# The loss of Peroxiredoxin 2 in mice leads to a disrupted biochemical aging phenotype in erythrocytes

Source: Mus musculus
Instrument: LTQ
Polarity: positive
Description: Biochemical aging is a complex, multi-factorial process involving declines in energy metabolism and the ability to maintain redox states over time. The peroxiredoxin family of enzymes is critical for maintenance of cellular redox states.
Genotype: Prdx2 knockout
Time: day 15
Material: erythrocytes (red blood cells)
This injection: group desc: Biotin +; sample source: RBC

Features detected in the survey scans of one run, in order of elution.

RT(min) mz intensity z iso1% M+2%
2.60 284.8 2.3e4 - - -
2.60 585.1 2.3e4 - - -
2.60 356.0 2.3e4 - - -
2.60 302.9 2.1e4 - - -
2.60 426.0 2.1e4 1 35 -
2.60 421.0 2.1e4 - - -
2.60 444.8 1.9e4 - - -
2.60 355.0 1.8e4 - - -
2.60 445.9 1.6e4 - - -
2.60 281.9 1.4e4 - - -
2.60 428.0 1.4e4 - - -
2.60 419.1 1.4e4 - - -
2.60 264.9 1.2e4 - - -
2.60 286.1 1.1e4 - - -
2.61 352.0 8.6e4 - - -
2.61 374.8 7.9e4 - - -
2.61 335.5 4.4e4 - - -
2.61 572.9 2.7e4 - - -
2.61 397.1 2.5e4 - - -
2.61 435.2 2.2e4 1 42 -
2.61 351.0 1.8e4 - - -
2.61 578.9 1.6e4 - - -
2.61 440.0 1.5e4 1 46 -
2.61 277.1 1.4e4 - - -
2.61 377.0 1.3e4 - - -
2.61 373.3 1.3e4 - - -
2.61 434.1 1.2e4 - - -
2.61 574.8 5.7e4 - - -
2.61 351.3 2.2e4 - - -
2.61 588.9 1.9e4 - - -
2.61 313.9 1.8e4 - - -
2.61 570.1 1.7e4 1 48 -
2.61 412.6 1.6e4 - - -
2.62 605.9 8.3e4 1 38 -
2.62 591.0 6.7e4 1 39 -
2.62 640.2 6.3e4 - - -
2.62 574.0 6.1e4 - - -
2.62 459.1 5.9e4 1 23 -
2.62 244.0 5.6e4 - - -
2.62 609.0 5.1e4 1 14 28
2.62 383.5 4.9e4 - - -
2.62 406.8 3.8e4 - - -
2.62 422.1 2.7e4 - - -
2.62 216.1 2.7e4 - - -
2.62 431.1 2.4e4 - - -
2.62 423.1 2.0e4 1 27 -
2.62 774.6 1.8e4 - - -
2.62 451.7 1.8e4 - - -
2.62 438.3 1.7e4 - - -
2.62 569.1 1.6e4 - - -
2.62 618.8 1.5e4 - - -
2.62 597.7 1.5e4 - - -
2.62 433.2 1.4e4 - - -
2.62 420.1 1.3e4 - - -
2.62 425.1 1.1e4 - - -
2.63 245.0 7.0e4 - - -
2.63 622.9 5.6e4 1 36 -
2.63 316.0 5.5e4 1 17 -
2.63 453.5 3.3e4 - - -
2.63 319.0 2.9e4 - - -
2.63 456.1 2.9e4 - - -
2.63 406.4 2.6e4 - - -
2.63 639.3 2.1e4 - - -
2.63 594.8 1.9e4 1 48 -
2.63 336.4 1.6e4 - - -
2.63 621.8 1.4e4 - - -
2.63 454.9 1.4e4 - - -
2.63 600.1 1.4e4 - - -
2.63 614.8 1.3e4 - - -
2.64 394.5 7.0e4 - - -
2.64 315.1 2.1e4 - - -
2.64 596.7 1.9e4 - - -
2.64 600.8 1.9e4 1 46 -
2.64 407.4 1.6e4 - - -
2.64 320.0 1.4e4 - - -
2.64 355.4 1.4e4 - - -
2.64 287.0 1.4e4 - - -
2.64 223.0 4.5e4 - - -
2.64 301.9 3.4e4 - - -
2.64 318.5 2.7e4 - - -
2.64 300.9 2.3e4 - - -
2.64 300.0 1.5e4 - - -
2.64 479.0 1.4e4 1 38 -
2.65 329.7 1.9e4 - - -
2.65 140.1 1.4e4 - - -
2.66 191.1 3.7e4 - - -
2.66 192.1 2.2e4 - - -
2.67 268.1 4.6e4 1 30 16
2.67 218.1 2.0e4 - - -
2.67 118.2 2.0e4 - - -
2.67 273.1 1.4e4 - - -
2.68 181.1 7.6e4 - - -
2.68 344.1 6.4e4 1 22 -
2.68 403.2 2.4e4 - - -
2.68 251.1 1.8e4 - - -
2.68 404.2 1.7e4 - - -
2.68 142.2 1.2e4 - - -
2.69 333.1 3.3e4 - - -
2.69 175.0 2.5e4 - - -
2.69 121.1 4.4e4 - - -
2.69 258.0 2.6e4 - - -
2.69 363.2 1.9e4 - - -
2.69 233.2 1.6e4 - - -
2.69 278.3 1.6e4 - - -
2.70 410.8 2.7e4 - - -
2.70 213.0 1.5e4 - - -
2.71 372.2 2.5e4 - - -
2.71 377.3 1.1e4 - - -
2.71 209.1 3.4e4 - - -
2.71 176.1 1.9e4 - - -
2.71 101.2 1.5e4 - - -
2.71 299.1 1.3e4 - - -
2.71 126.2 1.2e4 - - -
2.72 654.0 1.3e4 - - -
2.73 138.2 2.2e4 - - -
2.73 329.1 1.8e4 - - -
2.73 222.0 5.4e4 - - -
2.73 156.2 3.1e4 - - -
2.73 384.1 2.0e4 - - -
2.73 385.3 1.5e4 - - -
2.73 333.1 1.4e4 - - -
2.73 284.2 1.4e4 - - -
2.73 387.0 1.3e4 - - -
2.73 341.8 1.3e4 - - -
2.73 382.1 1.1e4 - - -
2.74 231.2 5.8e4 - - -
2.74 593.1 4.8e4 - - -
2.74 853.6 4.0e4 - - -
2.74 366.2 3.3e4 - - -
2.74 261.9 2.9e4 - - -
2.74 333.9 2.7e4 - - -
2.74 522.9 2.3e4 - - -
2.74 228.1 1.9e4 - - -
2.74 375.4 1.9e4 - - -
2.74 336.0 1.7e4 - - -
2.74 388.0 1.7e4 - - -
2.74 512.0 1.5e4 - - -
2.74 537.3 1.5e4 - - -
2.74 597.8 1.3e4 - - -
2.74 341.3 1.3e4 - - -
2.74 321.0 1.3e4 - - -
2.74 307.0 1.3e4 - - -
2.74 659.9 1.2e4 - - -
2.74 415.3 1.2e4 - - -
2.74 317.6 1.1e4 - - -
2.74 526.4 1.1e4 - - -
2.75 851.6 6.0e4 - - -
2.75 369.8 4.3e4 - - -
2.75 368.9 4.2e4 - - -
2.75 371.1 4.1e4 - - -
2.75 596.2 3.9e4 - - -
2.75 330.9 3.0e4 - - -
2.75 416.0 2.7e4 - - -
2.75 350.9 2.6e4 - - -
2.75 343.4 2.0e4 - - -
2.75 386.2 1.5e4 - - -
2.75 661.6 1.4e4 - - -
2.75 498.8 1.3e4 - - -
2.75 308.0 2.9e4 - - -
2.75 418.9 2.5e4 - - -
2.75 310.2 2.0e4 - - -
2.75 306.0 1.1e4 - - -
2.77 309.3 1.7e4 - - -
2.77 328.1 1.4e4 - - -
2.78 191.1 2.9e4 - - -
2.78 272.1 1.8e4 - - -
2.79 394.5 7.5e4 - - -
2.79 430.2 6.4e4 1 20 5
2.79 188.0 3.8e4 - - -
2.80 459.0 1.6e4 - - -
2.81 411.8 3.3e4 - - -
2.81 270.1 1.5e4 - - -
2.82 340.2 5.4e4 - - -
2.82 165.0 3.3e4 - - -
2.82 339.1 3.0e4 - - -
2.82 341.2 2.6e4 1 18 -
2.82 101.2 1.3e4 - - -
2.82 318.1 1.2e4 - - -
2.83 500.1 1.6e4 1 35 -
2.84 241.1 1.1e4 - - -
2.84 388.1 7.9e4 1 17 -
2.84 411.2 4.0e4 - - -
2.84 458.9 1.6e4 1 15 -
2.86 167.0 5.5e4 - - -
2.86 407.3 2.0e4 - - -
2.86 385.1 1.6e4 - - -
2.86 149.0 5.9e4 - - -
2.86 177.0 2.2e4 - - -
2.86 230.1 1.9e4 - - -
2.87 416.1 1.9e4 - - -
2.87 258.1 1.3e4 - - -
2.88 194.1 3.2e4 - - -
2.88 409.1 1.3e4 - - -
2.88 211.0 2.0e4 - - -
2.89 394.4 4.5e4 - - -
2.90 121.1 4.4e4 - - -
2.90 296.0 1.1e4 - - -
2.90 163.1 3.0e4 - - -
2.91 162.1 2.3e4 - - -
2.91 410.2 2.1e4 - - -
2.92 364.9 5.0e4 1 18 -
2.92 347.2 2.2e4 - - -
2.92 329.8 2.1e4 - - -
2.92 382.0 1.8e4 - - -
2.92 348.2 1.8e4 1 26 -
2.92 364.4 1.4e4 - - -
2.93 418.4 1.3e4 - - -
2.94 391.0 2.1e4 - - -
2.94 305.1 1.4e4 - - -
2.95 489.6 6.7e4 - - -
2.95 637.7 3.8e4 - - -
2.95 411.6 3.6e4 - - -
2.95 486.0 2.9e4 - - -
2.95 268.1 2.6e4 - - -
2.95 636.7 2.0e4 - - -
2.95 372.3 2.0e4 1 23 -
2.95 376.9 1.9e4 - - -
2.95 412.8 1.7e4 - - -
2.95 374.8 1.7e4 - - -
2.95 375.5 1.3e4 - - -
2.95 274.1 1.2e4 - - -
2.95 317.0 1.2e4 - - -
2.95 639.5 3.7e4 1 37 -
2.95 275.2 3.7e4 - - -
2.95 266.0 3.5e4 - - -
2.95 305.9 2.7e4 - - -
2.95 303.8 2.0e4 - - -
2.95 427.1 1.2e4 - - -
2.95 351.9 1.2e4 - - -
2.96 489.8 3.4e4 - - -
2.96 425.9 1.6e4 - - -
2.96 318.1 1.4e4 - - -
2.96 377.9 1.4e4 - - -
2.97 394.4 8.4e4 - - -
2.97 194.2 3.0e4 - - -
2.97 369.3 1.5e4 1 38 -
2.97 293.2 1.2e4 - - -
2.98 214.0 7.3e4 - - -
2.98 215.1 2.8e4 - - -
2.98 216.1 2.5e4 - - -
2.99 432.2 7.0e4 1 27 7
2.99 142.1 6.7e4 - - -
2.99 213.0 3.3e4 - - -
2.99 219.1 3.0e4 - - -
3.00 294.2 1.3e4 - - -
3.00 206.1 3.4e4 - - -
3.00 451.2 1.2e4 - - -
3.01 279.0 4.2e4 - - -
3.01 280.1 2.2e4 - - -
3.01 460.2 1.6e4 - - -
3.01 243.2 1.3e4 - - -
3.02 359.2 1.6e4 - - -
3.02 330.2 1.2e4 - - -
3.03 412.6 1.1e4 - - -
3.04 121.1 4.1e4 - - -
3.04 207.0 2.7e4 - - -
3.05 127.2 7.6e4 - - -
3.05 144.1 1.8e4 - - -
3.05 126.2 1.3e4 - - -
3.05 410.7 2.8e4 - - -
3.05 133.1 2.8e4 - - -
3.06 193.2 2.0e4 - - -
3.08 346.1 2.1e4 - - -
3.08 233.2 1.9e4 - - -
3.08 238.1 1.3e4 - - -
3.09 182.1 7.4e4 - - -
3.09 347.2 1.2e4 - - -
3.10 104.2 4.2e4 - - -
3.10 231.1 2.0e4 - - -
3.10 278.2 1.8e4 - - -
3.10 250.1 1.3e4 - - -
3.10 303.2 1.2e4 - - -
3.10 416.2 2.3e4 - - -
3.10 270.2 1.3e4 - - -
3.12 476.2 6.7e4 1 29 -
3.12 410.2 2.3e4 - - -
3.13 411.1 3.7e4 - - -
3.13 495.3 1.2e4 - - -
3.14 209.9 5.4e4 - - -
3.14 329.9 2.5e4 - - -
3.14 409.5 1.2e4 - - -
3.15 412.8 1.2e4 - - -
3.15 394.4 5.8e4 - - -
3.16 317.9 1.4e4 - - -
3.16 323.3 1.3e4 - - -
3.17 275.9 7.8e4 1 27 -
3.17 255.0 3.5e4 - - -
3.17 448.6 2.6e4 - - -
3.17 448.1 2.0e4 - - -
3.17 248.1 1.9e4 - - -
3.17 633.0 1.8e4 1 63 -
3.17 348.1 1.3e4 - - -
3.17 627.8 1.2e4 - - -
3.18 455.9 5.9e4 1 24 5
3.18 359.2 3.1e4 - - -
3.18 360.2 2.6e4 1 34 23
3.18 156.1 2.2e4 - - -
3.18 470.5 2.0e4 - - -
3.18 262.1 1.8e4 - - -
3.18 627.0 1.4e4 - - -
3.18 317.1 1.2e4 - - -
3.18 347.2 1.2e4 - - -
3.19 138.2 3.4e4 - - -
3.19 632.6 1.6e4 - - -
3.19 345.1 1.2e4 - - -
3.19 250.1 1.2e4 - - -
3.20 188.1 3.3e4 - - -
3.20 385.1 1.1e4 1 29 -
3.20 346.1 1.1e4 - - -
3.21 412.2 1.9e4 - - -
3.21 209.0 3.1e4 - - -
3.22 243.0 2.1e4 - - -
3.23 172.2 5.5e4 - - -
3.23 520.3 4.6e4 1 33 12
3.23 189.0 2.8e4 - - -
3.23 460.2 1.8e4 1 37 -
3.23 233.3 3.5e4 - - -
3.23 226.1 3.1e4 - - -
3.24 442.1 7.2e4 - - -
3.24 534.3 7.0e4 1 35 10
3.24 443.1 4.0e4 1 31 18
3.24 229.1 2.9e4 - - -
3.24 539.3 1.8e4 1 57 -
3.24 464.2 1.5e4 1 21 -
3.26 361.1 6.5e4 1 21 -
3.26 315.4 1.1e4 - - -
3.26 548.1 1.1e4 1 18 -
3.26 122.3 1.6e4 - - -
3.26 383.3 1.4e4 - - -
3.26 349.1 1.3e4 - - -
3.26 296.1 1.1e4 - - -
3.27 295.1 1.4e4 - - -
3.27 257.1 1.3e4 - - -
3.28 116.2 1.7e4 - - -
3.28 222.1 1.6e4 - - -
3.31 316.2 1.4e4 - - -
3.31 409.9 1.8e4 - - -
3.31 315.2 1.5e4 - - -
3.32 155.1 2.4e4 - - -
3.32 118.2 1.9e4 - - -
3.32 304.0 1.9e4 - - -
3.32 409.0 1.4e4 - - -
3.33 194.1 3.9e4 - - -
3.34 564.3 4.5e4 1 19 -
3.34 119.1 2.7e4 - - -
3.34 258.1 1.3e4 - - -
3.34 578.3 5.9e4 1 25 -
3.34 129.1 4.4e4 - - -
3.35 256.1 2.1e4 - - -
3.36 394.4 7.9e4 - - -
3.36 148.2 3.1e4 - - -
3.36 160.2 2.1e4 - - -
3.36 260.0 1.4e4 - - -
3.36 267.1 1.2e4 - - -
3.36 312.2 1.1e4 - - -
3.37 261.2 1.3e4 - - -
3.40 300.9 2.9e4 - - -
3.40 264.1 1.4e4 - - -
3.41 211.0 4.0e4 - - -
3.42 192.1 5.4e4 - - -
3.42 147.1 3.3e4 - - -
3.42 608.2 3.2e4 1 44 12
3.42 412.5 1.2e4 - - -
3.43 175.0 4.3e4 - - -
3.43 146.1 4.0e4 - - -
3.43 378.0 4.0e4 - - -
3.43 622.2 3.5e4 1 40 -
3.43 379.0 2.1e4 - - -
3.43 320.0 1.6e4 - - -
3.43 383.3 1.4e4 - - -
3.43 336.9 1.2e4 - - -
3.44 320.4 2.1e4 1 31 -
3.44 377.1 1.3e4 - - -
3.44 361.2 1.2e4 - - -
3.44 249.1 1.1e4 - - -
3.45 411.8 3.2e4 1 36 -
3.45 409.4 1.7e4 - - -
3.46 157.1 3.2e4 - - -
3.46 408.4 2.0e4 - - -
3.46 176.1 3.9e4 - - -
3.46 271.1 1.1e4 - - -
3.47 101.2 1.4e4 - - -
3.47 408.9 1.3e4 - - -
3.48 159.1 3.2e4 - - -
3.48 177.0 3.0e4 - - -
3.48 208.1 2.8e4 - - -
3.48 158.2 2.2e4 - - -
3.48 128.2 1.9e4 - - -
3.48 272.1 1.1e4 - - -
3.49 295.1 1.2e4 - - -
3.50 470.0 2.8e4 - - -
3.50 410.2 2.3e4 - - -
3.50 453.2 1.8e4 1 44 -
3.51 464.0 4.1e4 1 29 -
3.51 652.3 2.5e4 1 37 10
3.51 441.2 1.2e4 - - -
3.51 335.2 2.6e4 - - -
3.52 342.2 3.3e4 - - -
3.52 666.3 2.0e4 - - -
3.52 233.3 1.5e4 - - -
